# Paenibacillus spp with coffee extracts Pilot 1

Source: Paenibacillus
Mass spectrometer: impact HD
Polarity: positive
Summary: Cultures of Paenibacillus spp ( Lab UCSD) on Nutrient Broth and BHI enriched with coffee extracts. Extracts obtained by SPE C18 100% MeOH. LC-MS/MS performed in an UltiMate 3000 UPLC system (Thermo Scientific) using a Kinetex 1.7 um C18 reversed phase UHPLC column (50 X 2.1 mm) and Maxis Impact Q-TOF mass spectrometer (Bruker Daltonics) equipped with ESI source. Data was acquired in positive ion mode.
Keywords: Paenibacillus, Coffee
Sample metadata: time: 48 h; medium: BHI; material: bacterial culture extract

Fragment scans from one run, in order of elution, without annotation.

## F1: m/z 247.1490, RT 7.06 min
83.022|72
107.028|97
120.048|60
124.056|1000
125.059|165
148.060|365
149.058|49
165.088|49

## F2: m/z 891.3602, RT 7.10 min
172.954|12
226.928|10
240.945|10
254.963|10
383.220|34
409.920|10
415.141|75
500.202|10
891.360|1000

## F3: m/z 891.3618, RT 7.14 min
172.949|6
383.216|9
415.135|53
416.139|16
499.190|8
888.599|5
889.105|6
891.361|1000

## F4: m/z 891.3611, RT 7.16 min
383.220|10
415.133|53
416.139|14
499.201|9
891.360|1000

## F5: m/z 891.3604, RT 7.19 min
119.055|5
240.949|6
383.221|6
415.136|63
416.142|5
499.199|14
891.360|1000

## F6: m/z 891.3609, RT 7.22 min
158.936|44
172.956|33
214.946|43
226.930|38
228.967|31
240.951|39
254.966|49
383.219|55
415.140|59
891.361|1000

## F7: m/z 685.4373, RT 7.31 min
64.938|5
104.961|6
172.955|6
184.867|5
519.256|11
520.256|6
685.436|1000

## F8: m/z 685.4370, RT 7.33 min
104.959|6
172.956|8
228.962|7
519.257|11
520.264|5
683.429|8
685.438|1000

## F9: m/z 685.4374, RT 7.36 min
172.955|7
184.864|6
240.948|7
519.260|11
520.262|9
685.437|1000

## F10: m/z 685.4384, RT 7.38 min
172.954|10
184.865|5
186.976|6
214.948|7
240.947|5
519.255|13
683.441|6
685.438|1000

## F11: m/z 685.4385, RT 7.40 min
172.956|6
186.971|7
228.966|6
254.964|6
519.262|11
685.438|1000

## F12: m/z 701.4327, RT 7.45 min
64.939|20
90.939|23
172.955|71
176.040|19
184.865|34
186.972|44
214.947|36
240.948|45
254.968|21
397.928|20
459.202|26
698.490|97
698.995|66
699.412|50
699.496|37
701.432|1000
